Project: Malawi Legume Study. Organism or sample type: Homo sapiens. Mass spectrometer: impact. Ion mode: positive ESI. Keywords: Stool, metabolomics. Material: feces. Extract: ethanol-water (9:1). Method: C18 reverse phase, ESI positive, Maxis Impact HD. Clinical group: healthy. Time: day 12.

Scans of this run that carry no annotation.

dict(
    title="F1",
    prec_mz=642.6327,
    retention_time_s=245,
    moz=[89.0577,107.0792,133.0862,146.0859,161.0039,164.0101,177.1163,188.1138,190.1239,247.0882,259.8387,265.8318,289.3553,324.8173,429.2426,488.9042,505.8352,566.5251],
    i=[53,32,100,24,25,23,36,27,26,27,27,33,24,30,24,24,23,27]
)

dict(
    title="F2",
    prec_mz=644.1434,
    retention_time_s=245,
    moz=[80.0554,89.0595,133.0879,134.0912,158.8617,177.1113,199.1241,208.1305,221.1396,234.1523,243.1500,380.8436,398.9981,440.1782,441.2816,442.1422,563.0477,580.3961],
    i=[16,29,100,19,16,93,24,22,39,18,17,16,21,16,18,17,25,18]
)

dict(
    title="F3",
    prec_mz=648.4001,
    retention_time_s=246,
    moz=[87.0466,89.0604,133.0696,133.0867,149.0723,155.0845,177.1107,188.1034,210.1180,264.8405,309.1923,319.3964,337.1053,338.0981,367.8729,428.5203,429.1461,611.6089],
    i=[5,11,5,16,5,6,5,5,8,7,5,5,100,18,8,5,5,6]
)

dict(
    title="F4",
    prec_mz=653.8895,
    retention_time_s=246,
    moz=[89.0577,102.0684,133.0869,146.0971,155.0996,177.1119,199.1206,300.1976,337.1062,338.1107,339.1240,617.3834],
    i=[4,8,7,5,5,11,5,5,100,26,5,5]
)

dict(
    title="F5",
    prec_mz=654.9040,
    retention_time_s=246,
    moz=[80.0561,89.0601,102.0700,124.0806,133.0863,134.0903,146.0905,177.1111,199.1266,243.1566,265.1896,337.1031,338.1084,373.8667,379.3976,469.0685,523.5424,648.3937],
    i=[6,13,10,7,24,7,6,10,12,6,5,100,53,5,6,5,5,5]
)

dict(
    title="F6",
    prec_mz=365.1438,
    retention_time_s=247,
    moz=[151.0944,177.0376,198.0891,199.1469,208.0639,219.9038,220.1728,233.1614,250.9414,280.9751,316.9306,325.1090,325.1580,337.1969,343.0372,360.2563,363.0329,363.1870],
    i=[54,98,61,61,76,44,73,49,46,41,41,49,56,59,41,46,78,100]
)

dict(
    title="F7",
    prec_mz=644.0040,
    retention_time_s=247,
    moz=[89.0538,102.0693,117.0805,130.0650,184.9249,279.0592,288.9460,317.0183,410.9839,466.6873,538.2490,547.0527,548.8186,614.5650,622.0150,622.2849,636.0397,641.4886],
    i=[91,100,94,85,82,82,100,85,91,88,82,91,97,88,88,82,85,85]
)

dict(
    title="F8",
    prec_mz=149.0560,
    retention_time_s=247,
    moz=[105.0339,106.0400,124.0215,126.9739,131.0044,149.0595],
    i=[20,6,7,5,6,100]
)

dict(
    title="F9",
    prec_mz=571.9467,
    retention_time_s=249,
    moz=[89.0598,102.0683,117.0900,123.8656,124.0825,133.0867,144.0745,146.0930,155.0990,166.0864,177.1149,188.1128,198.8244,199.1293,221.1400,235.8286,271.1615,276.1616],
    i=[62,26,15,16,24,100,13,26,43,15,38,14,15,21,27,13,18,17]
)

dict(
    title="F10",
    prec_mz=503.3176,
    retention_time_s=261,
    moz=[102.0659,118.0935,124.0829,133.0842,164.1117,166.0931,171.0724,177.1084,205.1084,224.9619,225.1102,251.0814,300.3675,322.9989,344.3831,425.2402,482.2711,503.3189],
    i=[10,10,22,28,12,18,13,13,12,10,11,16,13,12,16,10,13,100]
)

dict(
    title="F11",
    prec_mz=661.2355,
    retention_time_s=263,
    moz=[80.0546,87.0460,89.0601,102.0675,117.0901,124.0816,133.0854,144.0736,146.0935,155.0975,166.0910,168.1066,177.1128,188.1045,199.1226,232.1305,265.1615,560.8276],
    i=[26,28,100,26,16,22,87,9,43,14,11,10,57,16,11,11,10,10]
)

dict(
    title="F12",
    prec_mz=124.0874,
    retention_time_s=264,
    moz=[78.0337,83.0615,124.0868],
    i=[4,6,100]
)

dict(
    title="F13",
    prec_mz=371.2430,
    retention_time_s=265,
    moz=[109.0676,124.0861,129.0750,149.1317,149.9910,177.0299,190.0374,207.1314,223.0941,229.0283,238.9885,277.9828,302.9501,355.2652,356.2604,357.0072,369.2215,371.2419],
    i=[8,7,9,8,8,13,7,9,8,8,8,9,8,32,7,8,10,100]
)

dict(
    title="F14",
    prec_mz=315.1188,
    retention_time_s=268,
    moz=[105.0352,149.0601,150.0645],
    i=[13,100,11]
)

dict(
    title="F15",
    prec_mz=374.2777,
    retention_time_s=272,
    moz=[145.1006,159.1176,185.1334,199.1492,213.1624,239.1795,245.1526,254.2048,337.2524,355.2638,356.2669,374.2757],
    i=[5,5,4,5,8,9,5,8,6,100,32,11]
)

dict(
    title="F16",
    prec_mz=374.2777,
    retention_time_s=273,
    moz=[145.1009,159.1171,185.1326,199.1460,239.1796,245.1559,254.2046,273.1844,337.2552,355.2633,356.2668,374.2762],
    i=[9,5,4,5,7,7,7,5,8,100,33,10]
)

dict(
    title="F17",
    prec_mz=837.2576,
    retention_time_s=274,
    moz=[155.1111,221.1352,315.1505,365.1301,383.2724,418.8539,431.2780,432.2864,467.1222,471.1002,528.1792,545.9438,638.8568,653.6711,676.1726,734.2879,746.6845,837.2570],
    i=[8,8,11,22,10,8,14,11,8,8,9,8,8,14,9,9,8,100]
)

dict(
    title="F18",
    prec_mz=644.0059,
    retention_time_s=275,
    moz=[124.0812,136.8956,142.0882,169.1074,177.1106,229.9249,254.9861,283.0219,329.9557,336.9300,337.1005,413.1364,443.9172,523.5768,556.6410,600.5031,624.1267,644.0143],
    i=[10,8,9,9,18,9,10,9,11,10,10,8,8,8,8,8,8,100]
)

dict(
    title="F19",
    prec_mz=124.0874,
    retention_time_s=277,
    moz=[84.5097,124.0883],
    i=[7,100]
)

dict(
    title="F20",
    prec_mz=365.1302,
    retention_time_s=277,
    moz=[136.0635,136.9269,202.9652,228.0319,231.1456,243.1121,257.1399,264.8239,271.9008,272.9113,275.1238,278.1852,285.0018,319.0019,329.1393,343.1683,348.2062,363.2123],
    i=[59,51,100,82,100,82,54,69,82,69,51,54,82,82,64,62,72,74]
)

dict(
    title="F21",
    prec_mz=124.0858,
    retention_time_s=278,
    moz=[81.0724,96.0456,119.0132,124.0872],
    i=[12,9,6,100]
)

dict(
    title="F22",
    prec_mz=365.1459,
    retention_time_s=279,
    moz=[111.1166,117.0858,125.0331,126.0539,201.0256,217.0609,226.8809,232.9997,236.1068,241.1537,243.0961,259.0241,259.0694,266.0189,269.9435,303.1161,305.1247,319.0139],
    i=[50,60,55,69,40,62,62,57,69,81,100,64,71,43,57,40,86,50]
)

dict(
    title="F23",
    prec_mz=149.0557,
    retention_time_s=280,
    moz=[105.0331,105.0973,106.0378,112.0794],
    i=[100,27,34,23]
)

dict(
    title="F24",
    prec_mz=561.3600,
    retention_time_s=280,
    moz=[89.0575,127.0376,158.9941,165.1204,166.0915,177.1137,212.1376,248.1075,269.2238,291.9373,306.9310,313.0989,349.0991,370.9946,443.1339,492.8665,558.4215,561.3630],
    i=[12,8,9,8,15,9,12,10,8,7,8,7,11,10,8,7,8,100]
)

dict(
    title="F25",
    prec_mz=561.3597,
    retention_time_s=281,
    moz=[89.0616,102.0662,177.1147,235.1855,302.3567,314.9295,349.2636,376.1789,402.0004,415.1002,418.0191,482.9702,489.9989,503.0943,544.9814,554.8588,559.4256,561.3625],
    i=[9,4,4,4,5,4,4,5,7,6,6,6,5,5,5,4,5,100]
)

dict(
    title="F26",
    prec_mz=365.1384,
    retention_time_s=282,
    moz=[97.0050,156.0757,179.0537,191.0242,192.1149,214.9507,215.9618,245.9154,267.0569,281.0375,311.9505,315.0190,319.0169,322.8616,335.0168,337.2020,351.9399,365.1361],
    i=[9,7,5,8,8,9,8,8,11,8,6,10,9,7,6,9,11,100]
)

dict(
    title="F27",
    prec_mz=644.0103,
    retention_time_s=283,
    moz=[117.0855,146.0961,166.0915,190.0405,190.1010,219.9035,224.0968,242.9616,273.0239,316.1153,321.9779,367.8718,377.3953,379.1345,466.2378,623.1320,634.2833,644.0114],
    i=[6,14,9,7,8,8,7,10,7,8,7,7,9,6,7,6,7,100]
)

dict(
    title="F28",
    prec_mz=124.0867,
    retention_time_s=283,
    moz=[80.0459,109.0282,124.0887],
    i=[3,4,100]
)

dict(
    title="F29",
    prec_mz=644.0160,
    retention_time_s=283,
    moz=[80.0477,89.0578,120.0729,133.0855,161.9997,193.1169,221.1385,252.9958,262.0244,274.9401,317.0679,320.1166,499.1656,539.9175,583.0842,588.0618,598.9771,644.0113],
    i=[12,10,11,17,13,10,15,15,10,12,12,14,10,14,15,12,10,100]
)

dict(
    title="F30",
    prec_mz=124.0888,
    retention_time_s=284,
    moz=[90.9472,102.9609,107.0643,110.0208,116.9709,124.0869],
    i=[5,7,8,5,4,100]
)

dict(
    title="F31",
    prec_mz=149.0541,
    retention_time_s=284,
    moz=[84.9586,97.9921,105.0336,107.0818,111.1336,121.0248,140.9491],
    i=[12,10,100,16,17,17,10]
)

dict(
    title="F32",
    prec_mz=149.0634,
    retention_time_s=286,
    moz=[105.0338,127.9687,130.0081,131.9302],
    i=[100,29,36,32]
)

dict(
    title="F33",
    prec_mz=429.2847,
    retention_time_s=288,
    moz=[95.0844,147.0377,149.0610,215.0290,261.1076,275.1116,291.2018,295.1234,303.1832,328.1125,353.2184,387.2338,390.4722,396.0062,420.6936,426.6833,427.2997,429.2828],
    i=[8,9,15,8,9,8,9,10,8,9,8,20,9,11,8,10,10,100]
)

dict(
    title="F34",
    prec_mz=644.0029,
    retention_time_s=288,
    moz=[151.0764,215.9842,227.1344,259.9475,291.7556,312.6593,335.0671,339.1749,366.8691,375.6789,465.6518,489.0774,531.6407,565.9144,637.7668,641.0484,641.6936,644.0100],
    i=[9,9,8,9,13,10,8,9,9,9,11,8,11,9,11,9,10,100]
)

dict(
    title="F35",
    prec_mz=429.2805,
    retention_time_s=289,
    moz=[107.0855,155.0733,157.1003,174.9339,187.9955,249.7689,266.9478,321.1884,346.9084,369.2360,384.4197,413.3058,415.1808,418.2202,425.1298,427.1996,427.2889,429.2811],
    i=[6,6,10,6,7,9,6,6,6,9,9,7,7,6,7,9,10,100]
)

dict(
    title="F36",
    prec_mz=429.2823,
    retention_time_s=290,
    moz=[117.0595,143.0838,183.9529,188.0053,211.1108,215.0219,238.9735,256.2213,267.2100,272.0478,320.1586,327.1054,331.9688,377.0244,388.2319,400.8443,413.3022,429.2839],
    i=[9,9,8,9,8,9,10,18,8,9,8,10,11,10,9,12,22,100]
)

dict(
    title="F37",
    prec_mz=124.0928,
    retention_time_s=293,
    moz=[83.0604,84.9581,120.9732],
    i=[60,100,47]
)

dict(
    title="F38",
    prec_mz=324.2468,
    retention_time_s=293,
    moz=[97.0638,99.0798,119.0587,125.0364,134.9914,161.1335,203.0991,207.1403,209.0193,255.9408,280.1841,281.1847,283.2022,285.0627,300.0447,307.1575,322.2370,324.2476],
    i=[6,4,5,7,4,4,5,4,4,6,23,4,7,5,4,4,4,100]
)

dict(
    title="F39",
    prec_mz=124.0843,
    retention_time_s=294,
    moz=[83.0503,107.0628,124.0875],
    i=[5,4,100]
)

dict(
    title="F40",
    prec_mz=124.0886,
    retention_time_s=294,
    moz=[82.0580,84.9602,124.0856],
    i=[8,9,100]
)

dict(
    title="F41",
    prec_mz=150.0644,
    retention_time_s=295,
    moz=[89.0573,89.9651,105.0363,110.0059,123.0920,124.0309,132.9508,135.0263,135.0819,140.9508,150.0659],
    i=[50,57,80,57,59,64,43,100,45,50,70]
)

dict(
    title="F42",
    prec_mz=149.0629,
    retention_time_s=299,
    moz=[105.0332,106.0532,149.0596],
    i=[6,9,100]
)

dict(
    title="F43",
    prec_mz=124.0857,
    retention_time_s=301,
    moz=[84.9612,107.0608,118.0343,124.0882],
    i=[5,3,5,100]
)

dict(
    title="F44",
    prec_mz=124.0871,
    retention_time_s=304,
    moz=[123.0936,124.0419,124.0863],
    i=[24,5,100]
)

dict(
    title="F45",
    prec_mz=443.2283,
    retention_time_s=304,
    moz=[84.0777,85.0282,114.0379,170.1159,193.0155,300.2670,349.9617,356.9077,357.2344,372.1071,399.1394,399.1840,399.2457,409.2064,413.1718,423.1312,441.3234,443.2327],
    i=[12,7,7,6,8,9,6,6,7,9,10,20,7,10,8,8,13,100]
)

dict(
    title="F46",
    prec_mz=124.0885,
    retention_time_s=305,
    moz=[83.0623,124.0873],
    i=[6,100]
)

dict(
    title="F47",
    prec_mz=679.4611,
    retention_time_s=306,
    moz=[158.9628,166.0963,174.0806,184.0761,239.9885,289.1362,337.1071,338.1031,365.1364,366.1422,445.4524,536.2408,537.4866,538.5132,539.5190,630.9384,640.9255,679.4597],
    i=[4,6,4,7,4,4,18,5,19,8,4,4,6,5,8,4,5,100]
)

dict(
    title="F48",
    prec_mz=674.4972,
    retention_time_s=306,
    moz=[117.0773,146.0632,175.1339,180.9608,210.9722,220.0396,260.1001,263.9625,332.2304,337.1073,361.2365,365.1338,433.2105,599.0881,605.2906,618.6055,625.4193,674.5057],
    i=[39,42,42,40,46,46,44,44,43,82,35,65,39,38,50,36,38,100]
)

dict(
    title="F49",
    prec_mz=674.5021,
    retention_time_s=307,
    moz=[117.0906,131.0693,198.1322,207.0067,208.9598,215.0156,233.1752,304.0780,365.1308,367.2740,450.1599,493.9929,511.0194,550.0150,624.9628,631.0145,657.4764,674.4997],
    i=[28,13,18,15,13,14,17,17,49,18,15,15,13,17,14,15,26,100]
)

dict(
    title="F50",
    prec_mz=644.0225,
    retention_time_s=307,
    moz=[111.0803,160.9172,178.9954,267.1201,267.9628,327.1427,371.0068,381.8560,402.8473,426.0929,433.2232,475.9990,489.0925,493.9083,508.3854,518.8289,641.2049,641.2853],
    i=[55,53,51,47,70,49,92,57,57,51,70,51,51,62,83,62,68,100]
)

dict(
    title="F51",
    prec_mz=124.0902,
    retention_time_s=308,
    moz=[84.9592,124.0869],
    i=[4,100]
)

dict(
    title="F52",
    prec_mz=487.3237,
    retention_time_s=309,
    moz=[133.0271,165.0933,191.0404,203.9793,241.1306,257.1491,285.0788,329.2085,357.1015,357.2103,407.0474,427.0331,445.2707,445.3034,461.1299,485.1012,485.2367,487.3267],
    i=[11,11,9,7,7,9,11,8,7,9,8,10,9,8,7,9,8,100]
)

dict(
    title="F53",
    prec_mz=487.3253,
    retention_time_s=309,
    moz=[123.1190,162.1153,163.0988,186.9936,197.0149,239.0205,274.1121,313.2725,323.9842,356.2151,367.0625,393.0248,399.0670,401.9173,403.9314,427.2052,451.2434,487.3224],
    i=[9,6,6,4,9,5,5,7,4,5,7,5,5,7,5,6,5,100]
)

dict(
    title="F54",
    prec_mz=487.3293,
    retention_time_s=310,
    moz=[171.1196,193.0337,211.1603,285.2309,301.0817,313.2720,323.1181,357.2707,367.8380,380.2262,402.6739,410.0533,411.1937,417.2153,440.7524,444.1180,447.2144,449.2675],
    i=[39,40,48,58,39,100,48,52,40,45,52,37,55,58,48,48,73,70]
)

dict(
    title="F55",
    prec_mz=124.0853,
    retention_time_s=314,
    moz=[81.0713,83.0593,84.9573,124.0870],
    i=[3,7,6,100]
)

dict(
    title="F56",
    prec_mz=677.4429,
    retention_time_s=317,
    moz=[162.0721,166.0665,184.0719,191.1231,198.9602,257.9702,271.9412,281.9430,337.1073,338.1084,346.1935,365.1357,366.1453,538.5190,632.7599,674.5082,675.4219,677.4445],
    i=[9,9,8,7,7,8,8,9,20,15,7,50,8,8,9,8,9,100]
)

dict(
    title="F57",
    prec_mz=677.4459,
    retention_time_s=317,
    moz=[213.0004,222.9425,226.1223,226.8920,294.2741,305.2407,317.0403,337.1003,365.1365,454.2974,537.9210,538.5273,605.9066,622.2220,657.4685,674.4995,674.5577,677.4444],
    i=[8,7,7,9,7,10,6,23,41,7,11,18,8,7,7,9,8,100]
)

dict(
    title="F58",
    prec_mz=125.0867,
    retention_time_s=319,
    moz=[80.0483,83.0616,84.0368,84.9586,102.0328,102.9684,107.0625],
    i=[34,79,27,100,32,58,38]
)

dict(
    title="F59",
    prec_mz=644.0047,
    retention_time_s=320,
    moz=[158.9637,165.0993,177.1094,194.0034,244.9964,274.0652,314.9387,337.1005,351.9944,514.8057,517.2292,594.4546,620.5345,623.8875,630.0083,639.0583,641.2921,644.0123],
    i=[6,5,17,6,5,8,10,8,8,6,9,8,8,7,6,6,10,100]
)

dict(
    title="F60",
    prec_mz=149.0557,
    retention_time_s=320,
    moz=[88.9511,105.0325,106.0368],
    i=[27,100,27]
)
